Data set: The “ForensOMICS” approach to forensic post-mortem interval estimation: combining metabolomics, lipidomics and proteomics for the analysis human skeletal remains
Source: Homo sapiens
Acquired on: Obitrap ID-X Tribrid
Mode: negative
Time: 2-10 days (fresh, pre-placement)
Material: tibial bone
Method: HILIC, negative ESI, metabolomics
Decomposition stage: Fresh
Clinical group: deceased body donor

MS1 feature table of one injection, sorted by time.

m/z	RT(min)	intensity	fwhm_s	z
882.631	7.12	1.0e5	8	-
948.679	7.12	9.1e4	7	-
1047.728	7.12	9.0e4	7	1
993.705	7.12	9.0e4	6	-
716.529	7.12	8.2e4	4	-
815.575	7.12	8.2e4	7	-
1019.740	7.12	7.8e4	4	1
967.688	7.12	7.2e4	6	-
362.939	7.12	5.6e4	9	-
931.643	7.12	5.1e4	8	-
1035.766	7.12	4.6e4	16	-
1016.721	7.13	2.2e5	5	1
455.248	7.13	2.2e5	6	1
978.687	7.13	2.1e5	17	-
867.652	7.13	2.1e5	11	1
901.636	7.13	2.1e5	6	-
544.311	7.13	2.0e5	11	1
1031.735	7.13	2.0e5	12	1
969.680	7.13	2.0e5	7	1
692.537	7.13	1.9e5	7	-
485.271	7.13	1.8e5	4	-
907.646	7.13	1.7e5	24	-
1029.718	7.13	1.6e5	70	-
761.516	7.13	1.4e5	5	1
842.597	7.13	1.4e5	7	1
883.646	7.13	1.3e5	26	1
1015.708	7.13	1.3e5	7	-
753.548	7.13	1.2e5	8	-
1056.751	7.13	1.2e5	7	1
1055.748	7.13	1.1e5	8	-
626.534	7.13	1.1e5	5	1
868.613	7.13	1.1e5	7	1
486.274	7.13	1.1e5	3	-
689.511	7.13	1.0e5	5	1
855.611	7.13	9.0e4	7	-
856.614	7.13	8.9e4	5	1
681.505	7.13	8.9e4	5	1
1020.696	7.13	8.8e4	5	-
1151.905	7.13	8.0e4	6	1
875.659	7.13	8.0e4	11	-
